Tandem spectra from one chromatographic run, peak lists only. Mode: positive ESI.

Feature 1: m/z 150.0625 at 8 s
{"mz": [105.034, 77.039, 106.037, 95.052, 110.975],
 "intensity": [100, 14, 8, 5, 4]}

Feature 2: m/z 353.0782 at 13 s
{"mz": [203.050, 173.041, 175.059, 204.054, 182.032, 163.031, 161.029, 191.040, 147.038, 205.067],
 "intensity": [100, 47, 15, 13, 9, 9, 8, 7, 7, 6]}

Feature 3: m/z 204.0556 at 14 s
{"mz": [102.092, 202.180, 84.082, 85.065, 98.976, 103.095, 146.116, 204.054, 97.027, 128.108],
 "intensity": [100, 26, 21, 10, 10, 7, 6, 5, 5, 5]}

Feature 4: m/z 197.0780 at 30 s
{"mz": [152.070, 106.064, 134.060, 129.023, 127.007, 155.002, 176.980, 173.013, 151.040, 147.034],
 "intensity": [100, 22, 17, 15, 15, 14, 11, 8, 7, 7]}

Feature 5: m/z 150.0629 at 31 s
{"mz": [105.034, 77.038, 95.049, 106.066, 106.037, 148.082, 150.064, 90.903, 91.055],
 "intensity": [100, 25, 14, 8, 7, 6, 5, 5, 5]}

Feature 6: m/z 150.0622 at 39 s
{"mz": [105.033, 77.039, 106.038, 95.050, 122.022, 68.999],
 "intensity": [100, 24, 13, 8, 6, 5]}

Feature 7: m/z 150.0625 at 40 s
{"mz": [105.034, 77.040, 104.009, 106.039, 107.009, 95.049],
 "intensity": [100, 32, 6, 6, 5, 5]}

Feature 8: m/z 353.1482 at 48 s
{"mz": [219.053, 191.059, 209.069, 237.064, 173.049, 189.042, 171.032, 133.016, 207.054, 112.991],
 "intensity": [100, 73, 59, 52, 39, 31, 21, 21, 16, 15]}

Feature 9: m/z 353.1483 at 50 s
{"mz": [219.054, 191.059, 237.063, 173.048, 209.069, 189.042, 207.053, 171.033, 112.991, 133.017],
 "intensity": [100, 82, 55, 46, 34, 30, 21, 19, 18, 16]}

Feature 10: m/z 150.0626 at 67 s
{"mz": [105.034, 77.040, 106.037, 95.051, 81.035, 107.044, 78.042],
 "intensity": [100, 25, 11, 6, 5, 5, 5]}

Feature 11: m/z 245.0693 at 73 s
{"mz": [217.075, 199.064, 181.052, 173.047, 127.007, 141.022, 159.033, 155.038, 191.059, 171.085],
 "intensity": [100, 89, 60, 40, 31, 30, 30, 25, 22, 19]}

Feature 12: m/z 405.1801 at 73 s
{"mz": [217.075, 245.069, 199.064, 181.054, 263.081, 235.085, 227.060, 246.073, 143.106, 341.166],
 "intensity": [100, 93, 61, 39, 34, 26, 17, 11, 9, 7]}

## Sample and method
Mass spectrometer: maXis
Run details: dose: low; material: swab
Title: International Space Station Swab Testing - Maxis
Repository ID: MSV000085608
